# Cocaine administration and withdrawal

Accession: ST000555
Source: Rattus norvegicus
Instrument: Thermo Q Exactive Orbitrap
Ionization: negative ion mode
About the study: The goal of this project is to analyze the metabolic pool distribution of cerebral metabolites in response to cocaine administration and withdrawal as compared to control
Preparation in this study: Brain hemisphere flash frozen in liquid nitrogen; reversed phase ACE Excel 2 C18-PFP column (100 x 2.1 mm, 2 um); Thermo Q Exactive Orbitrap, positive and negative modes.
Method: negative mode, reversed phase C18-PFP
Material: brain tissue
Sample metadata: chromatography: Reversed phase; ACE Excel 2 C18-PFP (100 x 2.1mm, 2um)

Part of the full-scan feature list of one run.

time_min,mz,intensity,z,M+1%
0.55,233.0,9.2e4,1,9
0.58,259.0,2.2e5,1,11
0.58,356.9,1.6e5,-,-
0.58,431.0,8.3e4,-,-
0.59,96.9,7.5e5,-,-
0.59,145.0,6.2e5,-,-
0.59,171.0,5.9e5,1,3
0.59,269.0,4.6e5,1,4
0.59,292.9,3.2e5,-,-
0.59,366.7,2.9e5,1,5
0.59,101.0,2.7e5,-,-
0.59,117.0,2.4e5,1,6
0.59,147.0,2.3e5,1,7
0.59,397.9,1.9e5,1,30
0.59,390.7,1.3e5,-,-
0.59,343.0,9.3e4,1,13
0.59,174.0,9.0e4,-,-
0.59,454.7,8.3e4,-,-
0.59,471.9,7.0e4,-,-
0.59,464.5,6.2e4,-,-
0.59,129.0,6.1e4,-,-
0.59,440.8,5.8e4,1,8
0.59,177.0,5.4e4,-,-
0.59,300.0,2.7e5,1,11
0.59,495.6,7.7e4,-,-
0.59,243.0,6.0e4,-,-
0.59,131.0,5.1e4,-,-
0.59,629.7,4.5e4,-,-
0.59,488.5,4.5e4,-,-
0.60,378.0,5.4e4,-,-
0.60,672.7,5.2e4,-,-
0.60,475.9,4.6e4,-,-
0.60,175.1,4.3e4,1,21
0.60,616.8,4.1e4,1,60
0.60,573.8,4.0e4,-,-
0.60,335.9,3.8e4,-,-
0.61,140.0,4.7e5,1,3
0.61,238.0,1.5e5,1,4
0.61,157.0,1.3e5,1,8
0.61,280.1,1.1e5,-,-
0.61,421.0,9.4e4,1,26
0.61,518.9,6.6e4,1,47
0.61,800.9,4.4e4,1,48
0.61,113.0,4.3e4,-,-
0.61,378.9,3.8e4,-,-
0.61,333.1,1.9e6,1,9
0.61,146.0,1.0e6,-,-
0.61,244.0,6.9e5,-,-
0.61,258.1,2.2e5,-,-
0.61,469.9,1.7e5,-,-
0.61,323.1,1.5e5,-,-
0.61,329.0,1.3e5,-,-
0.61,426.9,1.0e5,1,22
0.61,561.9,1.0e5,-,-
0.61,281.1,9.0e4,-,-
0.61,102.0,8.8e4,-,-
0.61,604.8,8.7e4,-,-
0.61,793.9,7.6e4,1,22
0.61,646.8,6.4e4,1,29
0.61,565.1,6.4e4,-,-
0.61,132.0,5.9e4,-,-
0.61,128.0,5.3e4,-,-
0.61,656.5,5.1e4,-,-
0.61,610.0,4.7e4,1,52
0.61,787.9,4.6e4,1,32
0.61,287.1,4.5e4,-,-
0.61,506.0,4.4e4,-,-
0.61,702.8,4.3e4,-,-
0.61,799.8,4.0e4,-,-
0.61,744.9,3.9e4,-,-
0.61,750.8,3.9e4,-,-
0.61,843.0,3.8e4,1,69
0.62,218.0,2.8e5,-,-
0.62,220.0,8.4e4,-,-
0.62,359.0,7.6e4,-,-
0.62,548.0,6.2e4,-,-
0.62,835.9,5.3e4,-,-
0.62,154.0,5.0e4,1,13
0.62,361.0,5.0e4,-,-
0.62,541.9,4.6e4,-,-
0.62,658.8,4.3e4,-,-
0.62,515.8,4.2e4,-,-
0.62,195.1,1.2e6,1,7
0.62,165.0,2.6e5,-,-
0.62,135.0,1.5e5,-,-
0.63,606.1,7.2e4,1,44
0.64,245.0,1.5e5,1,18
0.64,335.9,6.0e4,-,-
0.65,124.0,4.7e5,1,6
0.65,104.0,1.4e5,-,-
0.65,266.8,9.2e4,-,-
0.65,131.1,7.7e4,-,-
0.65,228.9,6.3e4,-,-
0.65,236.1,6.2e4,1,23
0.65,261.0,5.7e4,-,-
0.65,314.0,5.6e4,-,-
0.65,388.8,5.6e4,1,27
0.65,183.0,5.5e4,-,-
0.65,282.8,5.3e4,-,-
0.65,472.9,4.3e4,-,-
0.65,382.0,4.1e4,-,-
0.65,329.9,4.0e4,-,-
0.65,251.0,3.8e4,-,-
0.65,488.8,3.8e4,-,-
0.65,145.0,1.0e6,-,-
0.65,214.0,9.3e5,1,7
0.65,88.1,9.2e4,-,-
0.65,291.2,4.0e4,-,-
0.65,400.1,3.9e4,-,-
0.66,118.0,4.0e5,-,-
0.66,305.1,1.3e5,1,23
0.66,393.9,1.1e5,1,34
0.66,318.1,8.8e4,1,31
0.66,401.0,8.6e4,1,39
0.66,286.0,7.5e4,-,-
0.66,284.0,4.5e4,-,-
0.66,311.1,4.2e4,-,-
0.66,415.9,3.9e4,-,-
0.67,179.0,1.8e6,1,7
0.67,186.0,7.0e5,1,9
0.67,325.1,3.6e5,1,21
0.67,332.1,2.1e5,-,-
0.67,161.0,1.5e5,1,10
0.67,298.1,1.5e5,1,24
0.67,365.0,1.2e5,-,-
0.67,435.9,5.4e4,1,37
0.67,268.0,4.9e4,-,-
0.67,381.0,4.9e4,-,-
0.67,304.1,4.7e4,-,-
0.67,123.0,4.7e4,-,-
0.67,262.9,4.5e4,-,-
0.67,252.0,4.4e4,1,29
0.67,208.0,3.8e4,-,-
0.67,89.0,3.9e5,1,9
0.67,366.1,3.2e5,1,23
0.67,359.0,2.9e5,1,22
0.67,119.0,2.4e5,-,-
0.67,185.1,2.4e5,-,-
0.67,113.0,1.5e5,-,-
0.67,101.0,1.3e5,-,-
0.67,117.1,1.0e5,-,-
0.67,396.9,9.4e4,-,-
0.67,143.0,8.3e4,-,-
0.67,404.0,8.1e4,1,40
0.67,372.2,6.7e4,-,-
0.67,184.1,6.2e4,-,-
0.67,403.0,6.0e4,-,-
0.67,278.9,5.9e4,-,-
0.67,93.0,5.6e4,-,-
0.67,388.0,5.4e4,-,-
0.67,105.0,4.8e4,-,-
0.67,149.1,4.5e4,-,-
0.67,374.0,4.2e4,-,-
0.68,366.0,4.0e5,1,19
0.68,164.0,2.3e5,-,-
0.68,344.0,1.9e5,1,15
0.68,351.0,1.1e5,-,-
0.68,358.2,5.7e4,-,-
0.68,175.1,4.0e4,-,-
0.69,128.0,3.2e5,1,8
0.69,87.0,1.7e5,-,-
0.69,308.0,1.4e5,1,16
0.69,376.1,9.1e4,-,-
0.69,315.1,7.0e4,1,25
0.69,347.0,5.8e4,-,-
0.69,369.0,4.8e4,-,-
0.69,353.0,3.9e4,-,-
0.69,354.0,3.9e4,-,-
0.69,752.9,5.3e4,-,-
0.69,378.9,4.1e4,-,-
0.69,189.0,3.9e4,-,-
0.70,167.0,5.9e6,1,7
0.70,357.1,2.5e5,-,-
0.70,373.0,2.4e5,-,-
0.70,173.1,1.9e5,1,13
0.70,540.6,1.1e5,-,-
0.70,524.6,7.9e4,-,-
0.70,708.5,7.5e4,-,-
0.70,714.7,5.8e4,1,24
0.70,546.9,4.5e4,-,-
0.70,205.0,4.0e4,-,-
0.71,335.0,1.3e6,1,14
0.71,707.9,4.5e4,1,63
0.71,888.8,4.2e4,-,-
0.71,882.8,4.2e4,1,38
0.71,154.1,4.2e5,1,8
0.72,91.0,2.4e6,1,3
0.72,509.0,2.8e5,1,27
0.72,135.0,2.7e5,1,6
0.72,183.0,4.6e4,-,-
0.73,341.0,3.9e5,1,12
0.73,496.0,1.4e5,1,23
0.73,683.0,1.3e5,1,27
0.73,515.1,7.7e4,-,-
0.73,114.0,3.7e5,1,7
0.74,845.0,3.8e4,1,33
0.75,166.0,9.6e4,-,-
0.76,316.1,4.3e4,1,19
0.76,225.1,5.8e4,1,18
0.78,408.0,5.9e4,1,20
